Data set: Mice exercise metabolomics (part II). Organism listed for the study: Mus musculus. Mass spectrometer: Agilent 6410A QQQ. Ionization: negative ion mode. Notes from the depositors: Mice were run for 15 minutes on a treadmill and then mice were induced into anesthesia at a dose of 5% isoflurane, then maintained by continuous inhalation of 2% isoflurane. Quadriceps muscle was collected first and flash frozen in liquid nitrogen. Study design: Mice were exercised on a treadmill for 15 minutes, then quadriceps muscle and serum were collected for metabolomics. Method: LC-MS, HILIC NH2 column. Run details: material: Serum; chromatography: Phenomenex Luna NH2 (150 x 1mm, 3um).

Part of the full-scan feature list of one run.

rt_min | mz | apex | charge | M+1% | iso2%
16.29 | 603.007 | 2.2e3 | - | - | -
16.29 | 147.037 | 2.0e3 | - | - | -
16.31 | 425.087 | 3.4e3 | - | - | -
16.31 | 193.064 | 1.8e3 | - | - | -
16.31 | 194.944 | 1.5e3 | - | - | -
16.31 | 60.999 | 1.5e3 | - | - | -
16.31 | 463.047 | 1.2e3 | - | - | -
16.32 | 270.879 | 3.2e3 | - | - | -
16.32 | 192.961 | 2.2e3 | - | - | -
16.32 | 261.137 | 1.0e3 | - | - | -
16.34 | 248.879 | 3.2e3 | - | - | -
16.34 | 156.997 | 2.9e3 | - | - | -
16.34 | 249.026 | 2.3e3 | - | - | -
16.34 | 276.864 | 1.5e3 | - | - | -
16.34 | 253.030 | 1.5e3 | - | - | -
16.34 | 358.807 | 1.1e3 | - | - | -
16.36 | 230.867 | 1.7e3 | - | - | -
16.36 | 285.053 | 1.2e3 | - | - | -
16.36 | 292.892 | 1.2e3 | - | - | -
16.37 | 204.920 | 1.9e3 | - | - | -
16.37 | 156.955 | 1.7e3 | - | - | -
16.37 | 150.955 | 1.6e3 | - | - | -
16.37 | 72.977 | 1.0e3 | - | - | -
16.39 | 94.987 | 2.9e3 | - | - | -
16.39 | 157.131 | 2.5e3 | - | - | -
16.39 | 61.995 | 1.6e3 | - | - | -
16.39 | 276.861 | 1.4e3 | - | - | -
16.39 | 225.098 | 1.0e3 | - | - | -
16.41 | 155.953 | 2.0e3 | - | - | -
16.44 | 368.045 | 2.1e3 | - | - | -
16.44 | 144.057 | 1.4e3 | - | - | -
16.44 | 449.294 | 1.2e3 | 1 | 41 | -
16.44 | 670.098 | 1.1e3 | - | - | -
16.44 | 256.243 | 1.0e3 | - | - | -
16.46 | 398.947 | 3.0e3 | - | - | -
16.46 | 345.018 | 2.9e3 | - | - | -
16.46 | 134.056 | 2.3e3 | - | - | -
16.46 | 208.077 | 2.2e3 | - | - | -
16.46 | 270.938 | 2.1e3 | 1 | 22 | -
16.46 | 354.057 | 1.9e3 | - | - | -
16.46 | 383.060 | 1.8e3 | - | - | -
16.46 | 317.988 | 1.7e3 | - | - | -
16.46 | 143.116 | 1.3e3 | - | - | -
16.46 | 211.003 | 1.2e3 | - | - | -
16.46 | 247.060 | 1.1e3 | - | - | -
16.46 | 421.975 | 1.1e3 | - | - | -
16.46 | 708.050 | 1.0e3 | - | - | -
16.47 | 141.024 | 2.6e3 | - | - | -
16.47 | 382.973 | 1.9e3 | - | - | -
16.47 | 192.965 | 1.9e3 | - | - | -
16.47 | 174.066 | 1.2e3 | - | - | -
16.49 | 192.911 | 3.7e3 | - | - | -
16.49 | 308.891 | 1.1e3 | - | - | -
16.51 | 114.934 | 3.4e3 | - | - | -
16.51 | 308.843 | 1.6e3 | - | - | -
16.51 | 308.896 | 1.1e3 | - | - | -
16.51 | 190.909 | 1.0e3 | - | - | -
16.52 | 176.990 | 1.6e3 | - | - | -
16.52 | 186.983 | 1.4e3 | - | - | -
16.52 | 238.871 | 1.2e3 | - | - | -
16.54 | 270.881 | 2.8e3 | - | - | -
16.54 | 192.961 | 2.2e3 | - | - | -
16.54 | 433.299 | 1.6e3 | - | - | -
16.54 | 276.865 | 1.3e3 | - | - | -
16.56 | 253.031 | 1.2e3 | - | - | -
16.59 | 346.849 | 1.7e3 | - | - | -
16.59 | 256.891 | 1.3e3 | - | - | -
16.61 | 230.916 | 3.2e3 | 1 | 11 | -
16.61 | 285.104 | 2.1e3 | 1 | 21 | -
16.61 | 292.880 | 1.7e3 | - | - | -
16.61 | 116.965 | 1.7e3 | - | - | -
16.61 | 388.806 | 1.3e3 | - | - | -
16.62 | 290.884 | 2.4e3 | - | - | -
16.62 | 112.944 | 2.2e3 | - | - | -
16.62 | 115.009 | 1.5e3 | - | - | -
16.62 | 256.895 | 1.4e3 | - | - | -
16.64 | 386.800 | 1.2e3 | - | - | -
16.66 | 250.864 | 2.1e3 | - | - | -
16.66 | 310.832 | 2.1e3 | - | - | -
16.66 | 412.826 | 1.2e3 | - | - | -
16.66 | 307.079 | 1.1e3 | - | - | -
16.66 | 308.828 | 1.1e3 | - | - | -
16.67 | 141.019 | 2.2e3 | - | - | -
16.67 | 118.956 | 1.4e3 | - | - | -
16.69 | 305.054 | 2.0e3 | - | - | -
16.69 | 135.034 | 1.3e3 | - | - | -
16.69 | 406.806 | 1.2e3 | - | - | -
16.69 | 265.153 | 1.1e3 | - | - | -
16.71 | 292.874 | 2.2e3 | - | - | -
16.71 | 267.068 | 1.4e3 | - | - | -
16.71 | 310.980 | 1.0e3 | - | - | -
16.72 | 294.887 | 2.7e3 | - | - | -
16.72 | 265.054 | 1.4e3 | - | - | -
16.72 | 220.897 | 1.2e3 | - | - | -
16.74 | 157.127 | 1.8e3 | - | - | -
16.76 | 212.908 | 2.6e3 | - | - | -
16.76 | 196.933 | 2.4e3 | - | - | -
16.76 | 156.993 | 2.3e3 | - | - | -
16.76 | 252.854 | 1.8e3 | - | - | -
16.76 | 312.823 | 1.5e3 | - | - | -
16.76 | 526.746 | 1.1e3 | - | - | -
16.76 | 410.802 | 1.0e3 | - | - | -
16.77 | 134.931 | 3.7e3 | - | - | -
16.77 | 283.268 | 2.0e3 | - | - | -
16.77 | 190.896 | 1.3e3 | - | - | -
16.77 | 235.917 | 1.2e3 | - | - | -
16.77 | 406.799 | 1.0e3 | - | - | -
16.79 | 291.035 | 3.5e3 | 1 | 22 | -
16.79 | 214.940 | 2.7e3 | - | - | -
16.79 | 294.891 | 1.9e3 | - | - | -
16.79 | 386.038 | 1.2e3 | - | - | -
16.81 | 548.813 | 1.9e3 | - | - | -
16.81 | 256.905 | 1.2e3 | - | - | -
16.82 | 356.851 | 1.9e3 | - | - | -
16.82 | 390.836 | 1.8e3 | - | - | -
16.82 | 178.977 | 1.5e3 | - | - | -
16.82 | 336.892 | 1.5e3 | - | - | -
16.82 | 316.880 | 1.1e3 | - | - | -
16.86 | 156.943 | 2.6e3 | - | - | -
16.86 | 408.804 | 2.5e3 | - | - | -
16.86 | 434.823 | 1.9e3 | - | - | -
16.86 | 348.840 | 1.8e3 | - | - | -
16.86 | 312.820 | 1.7e3 | - | - | -
16.86 | 158.932 | 1.5e3 | - | - | -
16.86 | 171.144 | 1.1e3 | - | - | -
16.87 | 374.849 | 3.2e3 | - | - | -
16.87 | 432.810 | 1.2e3 | - | - | -
16.89 | 305.052 | 2.2e3 | - | - | -
16.91 | 392.850 | 1.6e3 | - | - | -
16.91 | 118.954 | 1.3e3 | - | - | -
16.92 | 434.818 | 1.8e3 | - | - | -
16.92 | 256.903 | 1.5e3 | - | - | -
16.94 | 310.882 | 1.8e3 | - | - | -
16.94 | 376.842 | 1.0e3 | - | - | -
16.97 | 290.880 | 1.7e3 | - | - | -
16.99 | 546.725 | 1.5e3 | - | - | -
16.99 | 492.789 | 1.4e3 | - | - | -
17.01 | 608.748 | 1.1e3 | - | - | -
17.01 | 570.792 | 1.1e3 | - | - | -
17.01 | 702.717 | 1.0e3 | - | - | -
17.02 | 178.969 | 1.6e3 | - | - | -
17.02 | 285.099 | 1.5e3 | - | - | -
17.04 | 548.815 | 3.6e3 | - | - | -
17.04 | 684.746 | 2.7e3 | - | - | -
17.04 | 354.843 | 1.6e3 | - | - | -
17.04 | 256.908 | 1.3e3 | - | - | -
17.06 | 292.871 | 2.1e3 | - | - | -
17.06 | 472.819 | 1.6e3 | - | - | -
17.07 | 192.957 | 1.5e3 | - | - | -
17.07 | 390.861 | 1.2e3 | - | - | -
17.09 | 508.766 | 2.6e3 | - | - | -
17.11 | 586.771 | 3.6e3 | - | - | -
17.11 | 370.838 | 2.8e3 | - | - | -
17.11 | 181.012 | 1.4e3 | - | - | -
17.11 | 432.803 | 1.2e3 | - | - | -
17.12 | 350.836 | 3.7e3 | - | - | -
17.12 | 175.950 | 3.7e3 | - | - | -
17.12 | 374.846 | 3.4e3 | - | - | -
17.12 | 470.813 | 2.4e3 | - | - | -
17.12 | 196.936 | 1.7e3 | - | - | -
17.12 | 436.820 | 1.4e3 | - | - | -
17.12 | 662.759 | 1.1e3 | - | - | -
17.12 | 670.733 | 1.1e3 | - | - | -
17.14 | 566.788 | 2.1e3 | - | - | -
17.14 | 722.703 | 1.6e3 | - | - | -
17.14 | 820.678 | 1.4e3 | - | - | -
17.14 | 708.695 | 1.2e3 | - | - | -
17.16 | 336.887 | 1.5e3 | - | - | -
17.17 | 305.048 | 2.6e3 | - | - | -
17.17 | 394.846 | 2.2e3 | - | - | -
17.17 | 408.804 | 2.0e3 | - | - | -
17.17 | 604.743 | 1.7e3 | - | - | -
17.17 | 454.822 | 1.4e3 | - | - | -
17.17 | 392.844 | 1.3e3 | - | - | -
17.19 | 390.806 | 1.9e3 | - | - | -
17.19 | 292.924 | 1.6e3 | - | - | -
17.19 | 590.740 | 1.2e3 | - | - | -
17.21 | 332.879 | 3.8e3 | - | - | -
17.21 | 588.740 | 3.6e3 | - | - | -
17.21 | 414.847 | 2.3e3 | - | - | -
17.22 | 686.716 | 2.3e3 | - | - | -
17.22 | 624.726 | 2.1e3 | - | - | -
17.22 | 430.854 | 1.6e3 | - | - | -
17.22 | 626.704 | 1.5e3 | - | - | -
17.22 | 642.701 | 1.1e3 | - | - | -
17.24 | 468.813 | 3.0e3 | - | - | -
17.24 | 412.880 | 2.3e3 | - | - | -
17.24 | 738.679 | 1.8e3 | - | - | -
17.24 | 822.650 | 1.8e3 | - | - | -
17.24 | 836.653 | 1.6e3 | - | - | -
17.24 | 512.809 | 1.3e3 | - | - | -
17.26 | 550.782 | 2.8e3 | - | - | -
17.27 | 312.879 | 3.8e3 | - | - | -
17.27 | 724.674 | 1.9e3 | - | - | -
17.27 | 702.719 | 1.6e3 | - | - | -
17.27 | 171.139 | 1.4e3 | - | - | -
17.27 | 336.882 | 1.2e3 | - | - | -
17.29 | 640.702 | 2.5e3 | - | - | -
17.29 | 506.769 | 1.9e3 | - | - | -
17.29 | 572.761 | 1.6e3 | - | - | -
